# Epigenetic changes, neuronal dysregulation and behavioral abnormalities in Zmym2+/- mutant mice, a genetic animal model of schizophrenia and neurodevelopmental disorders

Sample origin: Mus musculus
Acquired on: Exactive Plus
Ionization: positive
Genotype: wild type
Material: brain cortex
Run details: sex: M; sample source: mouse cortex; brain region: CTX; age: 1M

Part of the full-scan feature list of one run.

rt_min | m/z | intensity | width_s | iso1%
0.49 | 236.072 | 4.4e6 | 12 | 11
0.55 | 252.045 | 1.1e6 | 2 | 11
0.57 | 296.066 | 7.4e6 | 2 | 9
0.58 | 280.092 | 1.4e6 | 2 | 8
0.59 | 258.110 | 4.2e6 | 4 | 9
0.60 | 263.146 | 1.6e6 | 3 | 8
0.64 | 400.157 | 1.9e6 | 4 | 14
0.64 | 575.125 | 1.0e6 | 3 | 24
0.65 | 241.154 | 9.2e5 | 4 | 13
0.66 | 307.044 | 4.4e6 | 6 | -
0.68 | 427.109 | 1.9e6 | 4 | 17
0.69 | 295.066 | 8.3e5 | 3 | 11
0.69 | 291.070 | 1.5e6 | 6 | 11
0.77 | 275.074 | 1.9e6 | 5 | 10
0.80 | 289.090 | 1.1e6 | 3 | 11
0.81 | 257.063 | 1.5e6 | 3 | 10
0.81 | 278.233 | 2.4e6 | 3 | 16
0.81 | 246.207 | 1.9e6 | 3 | 15
3.10 | 467.301 | 8.6e5 | 3 | 46
3.13 | 489.314 | 1.5e6 | 3 | 47
3.14 | 511.327 | 2.8e6 | 3 | 48
3.17 | 533.340 | 4.4e6 | 3 | 52
3.18 | 320.279 | 1.1e6 | 6 | 19
3.18 | 555.353 | 6.6e6 | 3 | 55
3.20 | 577.366 | 8.3e6 | 3 | 55
3.20 | 390.922 | 1.6e6 | 3 | 53
3.22 | 599.379 | 1.1e7 | 3 | 58
3.22 | 405.598 | 3.3e6 | 3 | 60
3.23 | 621.392 | 1.4e7 | 3 | 60
3.23 | 420.273 | 6.3e6 | 3 | 57
3.25 | 643.405 | 1.8e7 | 3 | 64
3.25 | 434.948 | 9.3e6 | 3 | 69
3.26 | 665.419 | 1.8e7 | 4 | 65
3.26 | 443.948 | 9.7e5 | 3 | 50
3.27 | 449.624 | 1.3e7 | 3 | 67
3.28 | 687.432 | 2.0e7 | 3 | 69
3.28 | 464.299 | 1.8e7 | 3 | 67
3.29 | 478.975 | 2.3e7 | 3 | 72
3.29 | 709.445 | 2.0e7 | 3 | 72
3.29 | 458.624 | 8.1e5 | 2 | 17
3.29 | 473.299 | 8.2e5 | 3 | 66
3.30 | 731.458 | 1.8e7 | 4 | 74
3.30 | 493.650 | 2.7e7 | 3 | 70
3.31 | 508.326 | 3.0e7 | 3 | 78
3.31 | 753.471 | 1.6e7 | 3 | 74
3.32 | 523.001 | 3.0e7 | 4 | 78
3.33 | 775.484 | 1.4e7 | 3 | 76
3.33 | 408.017 | 8.2e5 | 3 | -
3.33 | 537.676 | 3.3e7 | 3 | 75
3.33 | 797.497 | 1.3e7 | 3 | 71
3.33 | 407.766 | 1.3e6 | 2 | 27
3.34 | 552.352 | 2.8e7 | 3 | 80
3.34 | 819.510 | 8.5e6 | 3 | 80
3.34 | 418.772 | 2.5e6 | 3 | 44
3.34 | 419.023 | 1.9e6 | 4 | -
3.35 | 567.027 | 2.2e7 | 4 | 86
3.35 | 841.523 | 7.0e6 | 3 | 80
3.35 | 430.030 | 3.6e6 | 3 | -
3.35 | 429.779 | 4.3e6 | 4 | 41
3.36 | 581.702 | 1.8e7 | 3 | 84
3.36 | 440.785 | 4.4e6 | 3 | 52
3.36 | 441.538 | 9.6e5 | 3 | -
3.37 | 863.536 | 4.8e6 | 3 | 80
3.37 | 452.043 | 4.3e6 | 3 | 3
3.37 | 452.544 | 9.2e5 | 3 | -
3.37 | 596.378 | 1.6e7 | 3 | 88
3.37 | 611.053 | 1.2e7 | 3 | 94
3.37 | 451.792 | 5.4e6 | 3 | 43
3.37 | 462.798 | 4.6e6 | 3 | 54
3.37 | 441.036 | 4.3e6 | 3 | 2
3.37 | 463.049 | 4.3e6 | 3 | 2
3.37 | 885.549 | 3.5e6 | 3 | 89
3.37 | 907.562 | 2.5e6 | 3 | 95
3.37 | 463.551 | 9.0e5 | 3 | -
3.38 | 334.295 | 9.9e5 | 4 | 23
3.38 | 625.728 | 8.6e6 | 3 | 90
3.38 | 473.805 | 4.3e6 | 3 | 48
3.38 | 474.056 | 3.7e6 | 3 | 3
3.38 | 929.576 | 1.5e6 | 3 | 85
3.38 | 474.557 | 9.5e5 | 3 | -
3.38 | 485.564 | 8.3e5 | 3 | -
3.39 | 640.404 | 5.5e6 | 4 | 94
3.39 | 484.812 | 3.1e6 | 4 | 52
3.39 | 655.079 | 3.7e6 | 3 | 95
3.39 | 485.062 | 2.9e6 | 3 | -
3.39 | 951.589 | 9.2e5 | 4 | 88
3.40 | 496.069 | 2.7e6 | 3 | 2
3.40 | 495.818 | 2.5e6 | 4 | 59
3.40 | 669.755 | 2.7e6 | 3 | 91
3.40 | 506.825 | 1.9e6 | 3 | 69
3.40 | 507.076 | 1.8e6 | 3 | -
3.42 | 684.430 | 1.5e6 | 3 | 100
3.42 | 518.082 | 1.4e6 | 3 | -
3.42 | 517.831 | 1.4e6 | 3 | 62
3.42 | 529.089 | 1.0e6 | 3 | -
3.42 | 699.105 | 9.9e5 | 3 | 105
3.42 | 528.838 | 9.3e5 | 3 | 69
3.42 | 685.099 | 9.2e5 | 3 | -
3.52 | 233.117 | 9.4e5 | 4 | 16
3.57 | 246.243 | 9.3e5 | 3 | 15
